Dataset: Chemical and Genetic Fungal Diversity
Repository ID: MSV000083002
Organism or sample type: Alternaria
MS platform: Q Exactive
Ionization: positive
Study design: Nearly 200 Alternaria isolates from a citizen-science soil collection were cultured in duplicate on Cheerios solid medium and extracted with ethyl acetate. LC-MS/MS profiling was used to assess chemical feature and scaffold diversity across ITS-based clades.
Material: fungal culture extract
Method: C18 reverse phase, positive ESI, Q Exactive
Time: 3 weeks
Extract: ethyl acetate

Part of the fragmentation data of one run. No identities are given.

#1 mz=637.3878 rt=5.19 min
86.0962; 415
100.1118; 9999
101.1151; 297
181.1331; 392
200.1640; 4055
201.1675; 238
209.1279; 525
210.1310; 305
228.1588; 7333
229.1622; 493
322.2117; 242
323.2146; 293

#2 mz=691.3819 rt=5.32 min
163.0723; 1628
177.0879; 8866
178.0918; 436
199.1116; 330
207.0985; 9999
208.1016; 620
223.1296; 259
227.1064; 266
232.1284; 253
237.1091; 385
239.1247; 910
253.1400; 1023
269.1353; 779
283.1507; 4306
284.1528; 309
301.1613; 1221
315.1770; 234
329.1927; 292
359.2033; 216
377.2133; 511
418.1746; 320
597.3202; 441
691.3743; 238

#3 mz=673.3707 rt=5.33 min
177.0879; 9999
178.0919; 343
207.0984; 9726
208.1018; 466
253.1403; 591
269.1349; 313
283.1507; 4973
284.1537; 356
301.1611; 1244
329.1922; 300
377.2134; 400

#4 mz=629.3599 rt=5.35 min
100.1119; 274
141.0519; 705
168.0991; 113
175.0575; 87
178.0833; 62
200.1639; 62
207.0984; 57
228.1587; 72
232.1301; 371
250.1409; 373
268.1514; 516
296.1462; 380
302.1569; 130
342.1508; 79
368.2034; 2697
369.2068; 237
384.1982; 471
402.2088; 931
403.2119; 81
430.2024; 55
495.3026; 118
529.3085; 1211
530.3112; 201
557.3025; 245
629.3597; 9999

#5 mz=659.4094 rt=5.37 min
100.1116; 90
141.0519; 203
163.0723; 627
177.0879; 3637
178.0925; 148
207.0984; 4138
208.1018; 186
223.1297; 172
232.1294; 138
237.1084; 155
239.1248; 294
250.1410; 119
253.1401; 390
268.1513; 157
269.1346; 316
283.1507; 1847
284.1540; 121
296.1461; 116
301.1611; 451
315.1765; 124
368.2033; 746
377.2136; 128
414.2097; 203
432.2193; 302
475.2271; 96
518.3379; 106
559.3187; 382
587.3119; 86
597.3192; 86
613.4017; 204
631.4123; 374
641.3973; 449
642.3975; 104
659.4071; 9999

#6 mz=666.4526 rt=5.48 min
86.0963; 367
100.1119; 6581
101.1152; 228
181.1332; 361
184.1693; 3371
209.1282; 692
212.1641; 9999
213.1677; 726
322.2117; 464
421.2800; 254

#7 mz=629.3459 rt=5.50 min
177.0880; 9862
178.0921; 365
207.0985; 9999
208.1018; 464
253.1403; 585
269.1350; 478
283.1508; 5751
284.1536; 393
301.1611; 1608
315.1768; 312

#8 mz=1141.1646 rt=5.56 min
456.0826; 355
457.0517; 303
484.0775; 567
485.0479; 1667
486.0527; 222
496.0406; 593
497.0479; 540
500.0729; 263
510.0570; 240
511.0643; 928
512.0703; 261
513.0430; 581
516.0670; 441
525.0433; 541
528.0676; 740
539.0590; 386
541.0388; 1343
556.0616; 4299
557.0646; 680
571.0849; 9999
572.0881; 1304

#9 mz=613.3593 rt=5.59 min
100.1119; 125
123.0525; 59
151.0476; 61
169.0578; 77
176.0549; 190
184.1691; 61
212.1638; 106
223.0684; 84
232.1303; 125
234.1460; 382
252.1566; 98
254.1107; 76
261.1054; 287
279.1307; 471
310.2129; 93
329.2080; 67
351.1266; 188
352.2083; 873
353.2111; 74
354.2391; 510
362.1677; 182
381.2502; 168
384.1986; 106
390.1626; 99
399.2608; 96
400.2437; 151
402.2088; 178
407.1891; 464
466.3027; 322
467.2871; 384
485.2973; 2296
486.3009; 301
568.3340; 693
569.3378; 124
596.3290; 288
613.3572; 9999

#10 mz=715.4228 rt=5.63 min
123.0526; 171
151.0475; 124
152.0314; 142
169.0578; 141
221.0526; 184
224.0762; 159
254.1104; 521
263.1246; 193
277.1170; 257
286.1409; 143
304.0890; 144
313.1515; 128
314.1344; 149
332.0846; 123
344.1938; 171
349.1107; 458
350.1181; 232
360.1517; 123
398.2035; 258
399.1873; 361
405.1730; 234
417.1987; 2082
418.2025; 260
500.2354; 693
501.2321; 307
528.2302; 227
545.2571; 2583
546.2601; 446
551.3458; 123
569.3547; 292
587.3650; 565
670.4008; 190
679.4020; 138
697.4105; 217
698.4019; 191
715.4225; 9999

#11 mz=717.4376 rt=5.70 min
95.0855; 113
100.1118; 216
123.0525; 117
223.0677; 119
279.1307; 288
288.1566; 478
306.2783; 323
315.1677; 168
333.1786; 124
334.1005; 106
334.1596; 122
346.2086; 192
351.1267; 322
362.1669; 135
400.2200; 297
401.2030; 410
407.1892; 305
419.2143; 2242
420.2185; 276
458.3214; 130
502.2507; 691
503.2480; 289
530.2458; 238
546.2634; 180
547.2726; 2766
548.2761; 514
553.3619; 180
571.3716; 270
575.5038; 177
589.3777; 381
590.3884; 109
672.4184; 172
681.4178; 152
699.4276; 173
700.4243; 151
717.4377; 9999

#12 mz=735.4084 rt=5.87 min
100.1119; 2281
101.1152; 424
177.0879; 9071
178.0919; 432
184.0731; 852
200.1641; 923
201.1674; 313
207.0984; 9999
208.1019; 500
228.1589; 1535
229.1624; 689
253.1402; 751
269.1352; 541
283.1507; 5605
284.1532; 390
301.1612; 1659
328.2107; 525
329.2153; 299
359.2030; 611
377.2133; 1359
456.3149; 203
603.3765; 210
604.3798; 705
605.3786; 379

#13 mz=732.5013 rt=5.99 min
60.0445; 4626
177.0880; 295
207.0984; 311
282.2786; 1490
300.2890; 1742
301.2926; 227
318.2994; 9999
319.3028; 1176

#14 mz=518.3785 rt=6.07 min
100.1118; 9955
101.1151; 343
200.1641; 4597
201.1674; 291
228.1589; 9999
229.1622; 668
290.1332; 342
291.1364; 300

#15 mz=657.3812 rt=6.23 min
86.0962; 567
95.0854; 368
100.1119; 390
123.0526; 859
123.0801; 273
140.1066; 165
151.0475; 215
152.0316; 239
169.0581; 265
172.1328; 346
186.1485; 264
196.0577; 865
196.1330; 206
200.1279; 519
214.1433; 325
261.2208; 1559
279.0945; 813
307.0893; 1562
324.1158; 8007
325.1188; 568
356.2551; 2400
357.2580; 293
657.3796; 9999

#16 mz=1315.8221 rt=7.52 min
336.1770; 371
350.1924; 272
549.3132; 339
563.3281; 319
662.3963; 6196
663.3994; 1043
676.4103; 9999
677.4135; 1783

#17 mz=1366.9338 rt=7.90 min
100.1117; 2561
168.1013; 249
186.1482; 242
196.1326; 1346
200.1638; 1542
210.1480; 9999
211.1513; 465
214.1428; 779
228.1585; 4401
229.1619; 223
314.1950; 294
328.2104; 1146
441.2940; 210
455.3096; 368
541.3466; 357
555.3611; 543
668.4451; 2107
669.4484; 278
682.4594; 2418
683.4626; 321

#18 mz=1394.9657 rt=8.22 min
100.1118; 3227
166.0854; 235
200.1640; 1623
210.1482; 9999
211.1516; 519
214.1794; 276
224.1638; 2544
228.1586; 4487
229.1620; 231
242.1742; 940
328.2106; 1328
342.2261; 585
455.3101; 521
469.3259; 236
555.3615; 701
569.3775; 615
682.4601; 3154
683.4634; 490
696.4758; 3008
697.4788; 514

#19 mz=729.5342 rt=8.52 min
86.0962; 373
100.1118; 9999
101.1151; 522
184.0729; 3427
184.1691; 3823
185.1725; 257
200.1641; 389
210.1484; 1788
211.1517; 706
212.1640; 9770
213.1673; 635
224.1639; 628
225.1671; 373
228.1588; 875
229.1623; 346
242.1743; 258
312.2161; 508
439.3152; 485

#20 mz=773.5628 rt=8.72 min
86.0962; 341
100.1118; 9184
101.1152; 330
184.0730; 1704
200.1641; 4541
201.1675; 293
210.1483; 714
214.1433; 221
228.1588; 9999
229.1621; 723
328.2108; 1305
455.3104; 1533
456.3132; 219

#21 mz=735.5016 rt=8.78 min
86.0962; 843
124.9996; 370
184.0729; 9999
185.0765; 655
304.1620; 321
323.1319; 219
351.1266; 215
372.2246; 1160
406.1812; 218
419.1886; 362
607.4425; 931
608.4470; 220
690.4785; 353
735.4999; 7802

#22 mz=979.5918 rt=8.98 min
203.0521; 170
259.0782; 201
306.2782; 277
347.0935; 265
365.1040; 580
421.1301; 295
537.3020; 3735
538.3054; 564
699.3528; 4726
700.3561; 941
817.5400; 608
818.5434; 161
979.5923; 9999

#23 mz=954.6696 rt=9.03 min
100.1118; 2981
182.1535; 240
200.1640; 1459
210.1483; 9999
211.1516; 839
228.1588; 3342
229.1618; 270
328.2108; 834
455.3102; 531
782.5124; 262
909.6122; 981
910.6144; 279

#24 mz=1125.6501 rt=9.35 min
81.0685; 97
85.0270; 203
91.0374; 180
95.0839; 85
97.0268; 178
127.0370; 122
337.2727; 129
347.0936; 629
365.1039; 193
405.1357; 73
509.1458; 662
521.3070; 770
522.3109; 100
525.1403; 136
527.1562; 194
567.1874; 605
683.3574; 265
801.5454; 294
845.4092; 3430
846.4128; 698
963.5942; 72
1125.6514; 9999

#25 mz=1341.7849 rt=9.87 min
408.1234; 826
410.1393; 1722
412.1557; 6865
413.1602; 757
428.1505; 969
430.1661; 3938
440.1877; 1479
442.2021; 667
453.1828; 964
465.1312; 1691
466.2029; 981
482.2025; 802
483.2059; 2143
484.2130; 9008
485.2199; 1418
501.2160; 6000
502.2232; 5165
525.2396; 3838
596.2523; 1117
607.2429; 1284
609.2972; 1390
679.2988; 818
697.3111; 1968
769.3830; 2280
797.4156; 927
823.4305; 2363
841.4403; 6225
842.4438; 1216
851.4576; 869
869.4720; 2724
870.4744; 638
876.4688; 831
894.4800; 5268
895.4830; 1136
912.4911; 9999
913.4937; 2108

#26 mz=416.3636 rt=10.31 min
150.0672; 2724
151.0750; 9999
152.0823; 1034
164.0828; 470
177.0906; 487
191.1062; 2868
192.1097; 261
200.0913; 399
205.1219; 266
398.2682; 316
416.3635; 6220

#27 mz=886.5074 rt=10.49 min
67.0541; 240
69.0334; 243
81.0333; 297
81.0697; 435
83.0490; 235
91.0539; 318
95.0854; 337
99.0439; 202
107.0855; 232
109.1012; 215
111.0439; 420
119.0853; 9999
120.0885; 766
129.0542; 286
133.0645; 605
135.0801; 479
213.0060; 229
229.0008; 674
247.0117; 203
265.0732; 242
277.2161; 278
279.0887; 200
281.0678; 249
297.0617; 208
413.2166; 315
427.2499; 3423
428.2526; 1034
429.2514; 279
573.3072; 236

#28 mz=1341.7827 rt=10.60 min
408.1242; 733
410.1395; 1452
412.1556; 5966
412.2809; 1103
413.1591; 718
428.1493; 745
430.1662; 3520
440.1868; 1378
453.1830; 1068
465.1310; 1449
466.2029; 815
482.1996; 770
483.2059; 2066
484.2129; 7924
485.2198; 1262
501.2159; 6054
502.2232; 4794
525.2394; 3601
596.2523; 1084
607.2430; 1114
609.2971; 1391
679.2990; 702
697.3107; 1926
769.3831; 2069
797.4152; 901
823.4308; 2114
841.4402; 6171
842.4431; 1249
851.4568; 803
869.4719; 2739
870.4735; 588
876.4702; 908
894.4799; 5170
895.4821; 1133
912.4910; 9999
913.4935; 2035

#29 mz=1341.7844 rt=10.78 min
408.1233; 843
410.1393; 1859
412.1558; 7670
413.1607; 989
426.1329; 788
428.1505; 1031
430.1662; 4123
440.1877; 1648
453.1826; 1393
465.1308; 1723
466.2029; 970
482.2010; 794
483.2061; 2406
484.2129; 9999
485.2198; 1543
501.2163; 6127
502.2232; 6157
503.2274; 766
525.2398; 4362
526.2427; 743
596.2530; 1094
607.2440; 1263
609.2967; 1600
679.2994; 998
697.3112; 2773
769.3830; 2492
797.4153; 1055
823.4314; 2497
841.4403; 6186
842.4439; 1411
851.4564; 1003
869.4723; 2903
894.4798; 4067
895.4844; 991
912.4910; 8261
913.4935; 1859

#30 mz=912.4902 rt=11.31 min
152.1069; 538
159.1167; 472
254.0454; 651
270.0435; 793
288.0519; 1170
408.1238; 1150
410.1413; 2329
412.1562; 8422
412.2823; 1544
413.1590; 1159
421.1406; 520
428.1493; 1186
430.1658; 3410
440.1876; 1248
442.2003; 436
453.1817; 1278
465.1308; 1686
466.2020; 868
482.1987; 835
483.2082; 1673
484.2137; 9999
484.2803; 478
485.2182; 2135
501.2166; 3696
502.2238; 5834
503.2271; 522
525.2405; 4416
526.2361; 837
607.2469; 1014
609.2958; 1063
697.3127; 1659
769.3898; 1114
841.4385; 2746
842.4432; 1074
869.4710; 1459
912.4955; 3786

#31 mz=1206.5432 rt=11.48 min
294.0490; 549
365.9783; 1853
366.9852; 355
420.0253; 223
535.0886; 512
559.0875; 290
705.1982; 357
706.2039; 2500
707.2072; 523
734.2363; 211
759.2427; 379
776.2582; 263
777.2531; 9999
778.2563; 1755

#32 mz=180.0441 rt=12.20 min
56.9650; 9413
57.0701; 1068
57.9349; 354
72.9370; 397
97.9911; 4755
98.9609; 755
111.9681; 935
113.9635; 1844
116.0017; 2749
116.9716; 9999
120.0442; 1247
121.0645; 441
124.0392; 252
129.9787; 494
131.9740; 925
134.0121; 352
138.0548; 330
138.0910; 216
139.0175; 1089
139.9649; 306
139.9876; 7646
148.0516; 520
148.9615; 556
149.0595; 456
152.9945; 218
154.9899; 517
155.9741; 218
157.0568; 1128
157.9737; 350
171.9772; 377

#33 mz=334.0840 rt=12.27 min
158.9735; 762
176.9840; 431
252.0302; 667
270.0417; 5620
271.0440; 433
287.0568; 214
288.0522; 6220
289.0553; 484
293.0575; 9999
294.0603; 914
311.0681; 2378
312.0714; 230
334.0840; 4065
